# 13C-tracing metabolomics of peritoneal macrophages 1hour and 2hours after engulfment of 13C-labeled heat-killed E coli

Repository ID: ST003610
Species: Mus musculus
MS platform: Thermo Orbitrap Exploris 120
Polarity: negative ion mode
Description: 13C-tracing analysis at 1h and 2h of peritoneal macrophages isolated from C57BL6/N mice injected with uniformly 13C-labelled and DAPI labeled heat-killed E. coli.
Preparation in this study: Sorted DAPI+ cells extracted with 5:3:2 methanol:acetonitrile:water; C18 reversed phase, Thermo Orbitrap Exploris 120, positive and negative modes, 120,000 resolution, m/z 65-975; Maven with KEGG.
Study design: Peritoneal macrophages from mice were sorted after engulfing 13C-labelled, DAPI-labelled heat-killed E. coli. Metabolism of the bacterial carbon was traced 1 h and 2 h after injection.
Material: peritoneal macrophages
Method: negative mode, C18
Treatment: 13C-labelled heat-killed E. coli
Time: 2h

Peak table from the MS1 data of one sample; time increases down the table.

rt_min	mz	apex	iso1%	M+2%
0.66	187.098	2.3e5	-	-
0.66	251.104	1.9e5	-	-
0.66	239.077	1.8e5	-	-
0.66	269.112	1.7e5	-	-
0.66	244.167	1.6e5	-	-
0.66	219.015	1.3e5	-	-
0.66	586.917	7.8e4	-	-
0.66	166.994	3.6e5	-	-
0.66	294.094	2.3e5	-	-
0.66	204.095	1.6e5	-	-
0.66	126.998	1.4e5	-	-
0.66	218.111	1.3e5	-	-
0.66	258.182	1.1e5	-	-
0.66	458.100	6.3e4	-	-
0.67	127.003	4.1e5	-	-
0.67	136.107	2.1e5	-	-
0.67	376.097	1.5e5	-	-
0.67	121.030	1.4e5	-	-
0.67	442.993	1.2e5	-	-
0.67	614.950	1.0e5	-	-
0.67	312.095	9.7e4	-	-
0.67	496.965	6.8e4	-	-
0.67	381.009	6.7e4	-	-
0.67	181.072	5.5e5	-	-
0.67	413.003	3.9e5	13	-
0.67	360.990	1.7e5	-	-
0.67	444.084	1.2e5	-	-
0.67	414.962	8.2e4	-	-
0.67	170.080	7.1e4	-	-
0.67	459.095	6.3e4	-	-
0.68	331.000	6.5e5	9	-
0.68	345.016	6.4e5	11	-
0.68	546.962	2.1e5	-	-
0.68	644.939	1.3e5	-	-
0.68	254.926	1.0e5	-	-
0.68	248.960	8.0e4	-	-
0.68	131.944	8.0e4	-	-
0.68	412.946	7.9e4	-	-
0.68	130.944	6.8e5	-	-
0.68	396.972	2.9e5	-	-
0.68	560.978	2.8e5	-	-
0.68	478.975	2.6e5	-	-
0.68	398.988	1.9e5	-	-
0.68	428.977	1.8e5	-	-
0.68	480.991	1.7e5	-	-
0.68	328.984	1.6e5	-	-
0.68	346.974	1.5e5	-	-
0.68	532.947	1.3e5	-	-
0.68	158.939	1.1e5	-	-
0.68	101.934	1.1e5	-	-
0.68	480.933	9.3e4	-	-
0.68	332.958	8.6e4	-	-
0.68	426.961	7.8e4	-	-
0.68	630.924	7.2e4	-	-
0.68	518.931	6.7e4	-	-
0.69	263.013	4.8e5	-	-
0.69	166.994	4.5e5	-	-
0.69	316.984	3.5e5	-	-
0.69	317.977	1.1e5	-	-
0.69	562.936	1.0e5	-	-
0.69	219.106	7.6e4	-	-
0.69	586.955	7.3e4	-	-
0.69	248.997	3.4e5	-	-
0.69	466.975	7.6e4	-	-
0.70	78.919	3.7e5	-	-
0.70	382.956	2.0e5	-	-
0.70	464.959	1.6e5	-	-
0.70	299.006	1.5e5	-	-
0.70	116.929	5.6e5	-	-
0.70	246.981	2.1e5	-	-
0.70	302.969	1.2e5	-	-
0.70	368.940	9.7e4	-	-
0.70	384.972	9.1e4	-	-
0.70	330.943	7.6e4	-	-
0.71	316.979	9.1e4	-	-
0.71	303.961	7.5e4	-	-
0.71	314.969	1.9e5	-	-
0.71	234.981	1.4e5	-	-
0.71	450.944	1.1e5	-	-
0.71	142.999	9.2e4	-	-
0.71	284.991	8.3e4	-	-
0.72	96.970	6.8e5	-	-
0.72	84.991	4.5e5	-	-
0.72	166.994	4.4e5	-	-
0.72	152.978	1.1e5	-	-
0.72	151.026	5.3e5	7	-
0.72	248.939	8.2e4	-	-
0.73	232.966	2.9e5	-	-
0.73	218.950	1.4e5	-	-
0.73	300.953	1.3e5	-	-
0.73	286.937	6.9e4	-	-
0.73	89.024	1.4e5	-	-
0.73	190.955	8.8e4	-	-
0.73	272.958	7.6e4	-	-
0.74	160.936	4.5e5	-	-
0.74	159.939	1.1e5	-	-
0.74	94.981	1.0e5	-	-
0.74	78.919	3.8e5	-	-
0.74	120.032	3.0e5	-	-
0.74	204.971	1.0e5	-	-
